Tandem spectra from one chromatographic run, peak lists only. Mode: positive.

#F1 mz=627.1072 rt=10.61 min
233.1133[33] / 380.2513[33] / 389.2482[36] / 447.2918[48] / 457.9943[37] / 477.9978[33] / 541.0099[51] / 542.0132[98] / 621.4230[33] / 623.0250[93] / 623.9570[50] / 624.0346[1000] / 624.3826[37] / 625.0322[95]

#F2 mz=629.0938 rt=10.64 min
117.0931[16] / 175.1320[18] / 203.0970[15] / 286.8884[21] / 380.2419[24] / 389.2494[29] / 409.2668[32] / 438.2857[25] / 447.2895[18] / 496.3329[15] / 505.3382[27] / 525.8593[15] / 563.3763[23] / 629.0956[1000]

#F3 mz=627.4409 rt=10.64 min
157.1092[45] / 175.1320[52] / 249.0672[45] / 261.1367[52] / 380.2464[52] / 438.2843[48] / 438.7906[58] / 447.2914[55] / 505.3333[71] / 542.0115[96] / 621.4243[66] / 624.0347[1000] / 624.3781[61] / 625.0367[148]

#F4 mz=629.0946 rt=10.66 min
174.0732[14] / 203.0919[15] / 286.8846[19] / 313.1975[15] / 380.2473[26] / 389.2492[18] / 409.2652[21] / 438.2910[22] / 447.2913[25] / 467.3093[17] / 505.3316[29] / 563.3727[24] / 621.4161[23] / 629.0933[1000]

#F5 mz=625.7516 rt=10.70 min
351.9605[23] / 393.9701[41] / 413.9771[35] / 455.9886[30] / 475.9933[50] / 477.9894[66] / 478.9899[26] / 540.0065[146] / 541.0084[81] / 558.0172[48] / 559.0190[34] / 622.0298[886] / 623.0319[1000] / 624.0344[168]

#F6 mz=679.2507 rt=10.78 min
252.8574[47] / 254.8546[38] / 270.8732[76] / 286.8826[39] / 288.8783[80] / 290.8747[40] / 337.1051[466] / 338.1071[138] / 365.0654[40] / 365.1362[1000] / 366.1363[181] / 367.1417[36] / 677.4102[90]

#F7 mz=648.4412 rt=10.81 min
117.0899[36] / 337.0551[40] / 337.1046[487] / 338.1050[92] / 409.2788[45] / 438.2841[42] / 447.2900[29] / 496.3372[28] / 496.8322[30] / 505.3389[44] / 525.3501[30] / 563.3978[29] / 621.3675[28] / 648.4406[1000]

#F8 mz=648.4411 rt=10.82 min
99.0824[25] / 337.1045[411] / 338.1101[69] / 389.2457[34] / 409.2662[61] / 409.7744[23] / 438.2863[45] / 438.7894[22] / 447.2944[40] / 467.3091[30] / 503.3134[28] / 563.3831[20] / 621.4229[28] / 648.4423[1000]

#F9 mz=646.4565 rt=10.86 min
203.0958[423] / 313.1998[350] / 337.1019[1000] / 389.2475[455] / 409.2661[549] / 438.2906[574] / 447.2895[622] / 467.3094[605] / 496.3314[407] / 505.3305[490] / 506.3402[339] / 525.8508[346] / 563.3770[355] / 621.4124[524]

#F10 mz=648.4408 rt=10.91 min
175.1315[21] / 337.1042[142] / 380.2447[31] / 409.2641[25] / 438.2889[29] / 438.7884[19] / 447.2928[31] / 467.3086[27] / 467.8116[21] / 496.3279[26] / 505.3400[27] / 563.3777[21] / 621.4218[36] / 648.4421[1000]

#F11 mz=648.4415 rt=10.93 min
117.0918[25] / 186.1227[19] / 337.1044[113] / 371.2439[20] / 380.2465[24] / 389.2516[40] / 409.2680[43] / 438.2865[22] / 447.2913[35] / 467.3108[20] / 505.3347[37] / 563.3794[25] / 621.4155[32] / 648.4430[1000]

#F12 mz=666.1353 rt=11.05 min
156.0836[509] / 232.1151[528] / 313.1987[758] / 380.2422[652] / 389.2563[484] / 409.2633[739] / 438.2810[559] / 447.2918[957] / 467.3058[565] / 467.8118[646] / 525.3441[1000] / 563.3640[603] / 621.4079[833] / 664.4753[478]

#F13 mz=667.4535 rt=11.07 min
380.2491[40] / 389.2490[59] / 409.2675[81] / 409.7667[41] / 438.2912[57] / 447.2936[74] / 467.3055[41] / 496.3339[56] / 505.3443[44] / 525.3544[26] / 525.8543[34] / 563.3812[35] / 621.4197[46] / 667.4543[1000]

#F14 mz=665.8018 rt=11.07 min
157.1024[527] / 322.2039[519] / 380.2436[535] / 389.2527[844] / 409.2670[860] / 409.7658[576] / 438.2882[720] / 438.7890[914] / 467.3011[584] / 496.3248[675] / 525.8521[539] / 563.3724[634] / 621.4151[1000] / 663.4673[551]

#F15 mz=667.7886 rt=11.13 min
175.1342[29] / 380.2466[51] / 389.2515[30] / 409.2679[39] / 438.2875[53] / 447.2928[56] / 448.2925[25] / 467.3075[54] / 496.3268[29] / 505.3359[41] / 525.3521[35] / 563.3779[47] / 621.4225[41] / 667.7890[1000]

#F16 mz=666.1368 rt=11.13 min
175.1315[578] / 313.1971[389] / 380.2445[541] / 389.2467[602] / 409.2654[1000] / 438.2903[817] / 447.2927[746] / 467.3094[488] / 496.3327[939] / 496.8287[393] / 505.3374[762] / 525.3517[475] / 563.3763[711] / 621.4186[616]

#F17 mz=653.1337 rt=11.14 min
108.0859[248] / 115.0759[80] / 117.0902[212] / 137.1080[81] / 166.1287[52] / 175.1305[119] / 233.1766[73] / 337.1030[1000] / 338.1087[188] / 389.2551[84] / 447.2991[76] / 505.3311[64] / 563.3824[72] / 621.4161[92]

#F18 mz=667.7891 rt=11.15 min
117.0914[30] / 380.2471[35] / 389.2496[52] / 409.2666[56] / 438.2916[46] / 438.7882[31] / 447.2939[58] / 467.3077[52] / 496.3332[36] / 505.3362[37] / 525.3519[33] / 563.3774[66] / 621.4186[35] / 667.7888[1000]

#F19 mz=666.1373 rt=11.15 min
117.0917[622] / 175.1320[408] / 351.2272[422] / 380.2480[514] / 389.2489[625] / 409.2667[886] / 409.7697[622] / 438.2879[1000] / 438.7902[408] / 447.2924[675] / 467.3055[704] / 505.3342[596] / 563.3774[720] / 621.4174[848]

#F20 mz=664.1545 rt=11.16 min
117.0923[478] / 380.2463[962] / 389.2499[771] / 409.2659[820] / 409.7731[471] / 438.2863[644] / 438.7884[540] / 447.2912[1000] / 467.3096[616] / 467.8031[447] / 496.3340[513] / 505.3332[781] / 563.3773[766] / 621.4197[567]

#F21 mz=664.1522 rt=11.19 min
117.0931[542] / 313.1982[475] / 380.2468[858] / 389.2520[945] / 409.2672[1000] / 438.2882[958] / 438.7940[629] / 447.2919[973] / 467.3096[642] / 467.8055[541] / 496.3306[868] / 505.3363[769] / 563.3726[711] / 621.4227[764]

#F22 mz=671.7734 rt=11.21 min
174.0695[52] / 232.1153[45] / 250.8614[34] / 261.1338[43] / 286.8815[64] / 288.8780[39] / 563.3828[32] / 667.7846[107] / 668.1249[1000] / 668.4590[581] / 668.7914[360] / 669.1291[107] / 669.4216[47] / 669.4655[46]

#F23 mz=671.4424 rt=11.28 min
174.0703[29] / 203.0936[31] / 250.8622[26] / 286.8851[26] / 447.2943[31] / 667.4559[69] / 667.5787[25] / 667.7885[814] / 668.0517[31] / 668.1234[1000] / 668.4597[741] / 668.7910[201] / 669.1232[94] / 669.4349[33]

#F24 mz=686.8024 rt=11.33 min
99.0817[45] / 117.0909[69] / 380.2443[46] / 389.2530[70] / 409.2638[75] / 447.2902[76] / 467.3147[50] / 496.3329[54] / 505.3290[76] / 525.3528[88] / 563.3768[84] / 679.4559[90] / 680.4689[48] / 686.8005[1000]

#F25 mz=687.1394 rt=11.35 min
351.2310[48] / 371.2344[46] / 380.2500[52] / 389.2517[54] / 409.2707[42] / 447.2900[89] / 467.3100[64] / 496.3314[47] / 496.8322[46] / 505.3388[38] / 563.3737[46] / 621.4202[61] / 679.4612[62] / 687.1369[1000]

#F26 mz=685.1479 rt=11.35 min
117.0918[695] / 175.1320[642] / 186.1219[681] / 337.1036[544] / 380.2442[494] / 389.2480[687] / 409.2650[832] / 447.2953[1000] / 467.3052[512] / 505.3309[598] / 525.3498[719] / 554.3731[527] / 621.4193[689] / 679.4628[816]

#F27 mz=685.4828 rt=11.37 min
175.1335[585] / 351.2265[800] / 380.2486[654] / 389.2473[850] / 409.2641[679] / 409.7600[437] / 438.2877[857] / 447.2955[862] / 467.3062[862] / 496.3255[551] / 505.3345[780] / 563.3765[879] / 621.4240[526] / 679.4611[1000]

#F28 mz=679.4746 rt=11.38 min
331.2067[103] / 337.1042[461] / 365.1364[1000] / 366.1382[198] / 389.2544[99] / 438.2967[94] / 438.7858[102] / 447.2929[189] / 467.3085[114] / 496.3314[93] / 505.3385[140] / 564.3837[94] / 621.4194[117] / 677.4060[89]

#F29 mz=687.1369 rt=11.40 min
117.0904[60] / 371.2376[35] / 380.2443[42] / 389.2519[46] / 409.2658[45] / 438.2871[62] / 447.2945[58] / 467.3085[42] / 496.3295[37] / 505.3336[36] / 563.3794[57] / 621.4208[51] / 679.4655[55] / 687.1357[1000]

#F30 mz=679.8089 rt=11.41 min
117.0912[151] / 337.1025[491] / 338.1075[116] / 365.1351[1000] / 366.1411[224] / 389.2512[161] / 409.2720[197] / 438.2898[118] / 447.2903[227] / 467.3139[155] / 505.3302[165] / 525.3531[121] / 563.3723[174] / 621.4138[125]

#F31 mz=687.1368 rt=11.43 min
380.2445[47] / 389.2535[48] / 409.2682[79] / 438.2881[57] / 447.2938[59] / 467.3091[67] / 496.3273[45] / 496.8300[47] / 505.3383[56] / 525.3570[38] / 563.3762[68] / 621.4224[48] / 679.4581[55] / 687.1362[1000]

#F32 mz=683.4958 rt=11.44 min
117.0906[580] / 175.1315[625] / 380.2455[658] / 389.2497[748] / 409.2690[884] / 438.2892[798] / 438.7900[763] / 447.2946[818] / 467.3119[1000] / 496.3284[577] / 505.3371[752] / 563.3732[667] / 621.4138[643] / 679.4580[737]

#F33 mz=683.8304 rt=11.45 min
117.0910[443] / 175.1313[535] / 380.2459[500] / 389.2520[521] / 409.2660[846] / 438.2882[606] / 447.2933[1000] / 467.3106[565] / 467.8159[503] / 496.3288[604] / 505.3368[740] / 563.3788[638] / 621.4194[669] / 679.4596[714]

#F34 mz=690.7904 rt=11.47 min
203.0920[35] / 686.8007[79] / 687.1359[887] / 687.4724[1000] / 687.8045[634] / 688.1395[259] / 688.4720[68]

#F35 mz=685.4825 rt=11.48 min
175.1335[453] / 380.2456[877] / 389.2503[546] / 409.2663[841] / 438.2877[736] / 438.7902[433] / 447.2938[1000] / 467.3079[792] / 467.8131[432] / 496.3303[510] / 505.3334[830] / 563.3741[657] / 621.4185[665] / 679.4614[736]

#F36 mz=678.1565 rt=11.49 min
337.1046[504] / 351.2231[120] / 365.1359[1000] / 366.1429[184] / 380.2452[148] / 389.2511[135] / 409.2699[130] / 438.2871[136] / 447.2919[216] / 467.3118[114] / 467.8103[107] / 505.3361[153] / 563.3810[144] / 621.4193[122]

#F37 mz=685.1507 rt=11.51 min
380.2458[668] / 389.2507[482] / 409.2653[903] / 438.2887[951] / 438.7890[608] / 447.2928[1000] / 467.3087[695] / 467.8101[490] / 496.3297[610] / 505.3344[839] / 525.3487[555] / 563.3754[751] / 621.4168[832] / 679.4643[977]

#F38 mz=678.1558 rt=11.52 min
117.0921[145] / 175.1312[123] / 337.1020[400] / 365.1356[1000] / 366.1394[210] / 380.2457[213] / 389.2509[148] / 409.2690[203] / 438.2913[193] / 447.2955[198] / 467.3069[240] / 496.3330[188] / 505.3366[184] / 525.3449[165]

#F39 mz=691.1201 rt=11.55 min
157.1240[27] / 249.0616[28] / 261.1349[23] / 505.3339[27] / 563.3773[30] / 597.3222[22] / 621.4177[31] / 679.4570[48] / 686.7958[26] / 687.1369[179] / 687.4714[1000] / 687.8076[834] / 688.1414[488] / 688.4725[139]

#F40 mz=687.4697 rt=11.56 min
117.0902[64] / 175.1324[55] / 389.2497[83] / 409.2686[121] / 438.2889[107] / 447.2963[96] / 467.3100[112] / 496.3291[76] / 505.3332[79] / 525.3442[77] / 563.3766[75] / 621.4178[63] / 679.4652[92] / 687.4704[1000]

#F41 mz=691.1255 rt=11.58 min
203.0903[44] / 232.1134[45] / 305.0898[49] / 687.1334[118] / 687.4704[1000] / 687.8065[828] / 688.1379[494] / 688.4647[85] / 689.1399[36]

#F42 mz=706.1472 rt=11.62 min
108.0874[58] / 351.2230[52] / 365.1355[815] / 366.1397[129] / 409.2656[71] / 438.2874[89] / 447.2916[68] / 467.3101[112] / 487.3180[56] / 496.3344[51] / 563.3774[71] / 612.4089[48] / 621.4175[61] / 706.1487[1000]

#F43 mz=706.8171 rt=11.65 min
233.1716[88] / 365.1358[738] / 366.1377[90] / 389.2515[102] / 409.2711[131] / 409.7685[105] / 438.2881[142] / 438.7851[100] / 447.2936[114] / 467.3070[106] / 496.3296[110] / 505.3312[106] / 563.3732[83] / 706.8154[1000]

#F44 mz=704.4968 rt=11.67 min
99.0799[177] / 175.1316[198] / 365.1359[1000] / 366.1394[199] / 380.2455[298] / 409.2602[252] / 438.2847[255] / 447.2924[240] / 467.3100[391] / 496.3316[240] / 505.3333[254] / 563.3767[205] / 621.4132[353] / 679.4635[198]

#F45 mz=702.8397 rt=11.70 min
117.0924[897] / 365.1325[971] / 380.2392[653] / 389.2501[1000] / 409.2646[750] / 438.2916[945] / 447.2917[623] / 467.3132[802] / 467.8133[682] / 505.3386[806] / 525.3452[766] / 554.3696[815] / 621.4216[859] / 679.4626[983]

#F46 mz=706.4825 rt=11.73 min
365.1379[139] / 380.2468[58] / 409.2646[117] / 438.2882[46] / 447.2923[59] / 467.3125[76] / 467.8138[51] / 496.3295[63] / 505.3381[48] / 525.3481[38] / 563.3737[46] / 621.4144[52] / 679.4597[39] / 706.4822[1000]

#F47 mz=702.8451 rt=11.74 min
117.0920[550] / 233.1749[563] / 365.1385[939] / 380.2474[572] / 389.2508[814] / 409.2654[1000] / 438.2884[950] / 447.2933[767] / 467.3043[847] / 496.3266[691] / 496.8333[535] / 505.3348[752] / 554.3723[638] / 679.4611[847]

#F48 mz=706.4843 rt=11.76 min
365.1347[129] / 380.2472[54] / 389.2523[56] / 409.2689[50] / 409.7680[46] / 438.2864[80] / 447.2912[55] / 467.3073[89] / 496.3281[47] / 496.8285[47] / 505.3305[51] / 679.4613[54] / 680.4674[39] / 706.4830[1000]

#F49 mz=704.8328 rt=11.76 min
365.1357[1000] / 380.2436[305] / 389.2498[569] / 409.2654[383] / 438.2861[645] / 438.7893[305] / 447.2935[539] / 467.3085[477] / 467.8121[357] / 496.3275[534] / 505.3344[448] / 563.3766[492] / 621.4196[343] / 679.4568[421]

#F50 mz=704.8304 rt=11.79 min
175.1333[450] / 365.1346[1000] / 380.2449[364] / 389.2510[568] / 409.2678[776] / 438.2838[570] / 447.2954[669] / 467.3076[501] / 496.3309[345] / 505.3360[647] / 525.3494[405] / 563.3755[449] / 621.4190[454] / 679.4618[618]

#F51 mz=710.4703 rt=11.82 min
365.1352[299] / 366.1414[67] / 367.1396[29] / 679.4686[34] / 706.1406[26] / 706.4843[196] / 706.8183[1000] / 707.1520[694] / 707.4838[396] / 707.8164[113] / 708.1514[32] / 708.1960[28]

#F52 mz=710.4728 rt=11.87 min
365.1368[200] / 366.1425[53] / 706.1487[24] / 706.4814[104] / 706.8185[1000] / 707.1521[668] / 707.4876[262] / 707.8204[84] / 708.1543[27]

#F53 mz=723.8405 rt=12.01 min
117.0912[1000] / 186.1224[458] / 313.1947[435] / 447.2996[508] / 525.8529[452] / 621.4249[627]

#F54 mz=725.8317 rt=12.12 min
117.0903[13] / 380.2400[13] / 389.2536[13] / 409.2692[24] / 409.7693[13] / 438.2810[20] / 438.7884[14] / 496.3312[11] / 496.8267[18] / 563.3780[14] / 679.4544[11] / 725.8312[1000]

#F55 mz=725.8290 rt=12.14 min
175.1339[8] / 409.2670[13] / 409.7762[10] / 438.2833[9] / 438.7861[8] / 467.3090[7] / 496.3325[16] / 525.3518[9] / 525.8520[7] / 554.3704[9] / 621.4156[15] / 670.4593[7] / 679.4559[12] / 725.8307[1000]

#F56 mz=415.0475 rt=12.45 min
105.0341[344] / 106.0367[41] / 149.0591[1000] / 150.0633[131] / 150.9843[122] / 168.9945[44] / 177.0012[45] / 194.9720[38] / 195.0093[84] / 212.9836[110] / 238.9999[167] / 257.0083[44] / 265.0140[75] / 283.0267[300]

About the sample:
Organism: Homo sapiens
Instrument: maXis
Preparation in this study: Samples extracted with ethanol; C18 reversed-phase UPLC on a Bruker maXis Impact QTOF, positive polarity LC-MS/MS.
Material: skin swab
Clinical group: healthy late preterm infant
Method: C18 RP-UPLC maXis Impact positive mode
Keywords: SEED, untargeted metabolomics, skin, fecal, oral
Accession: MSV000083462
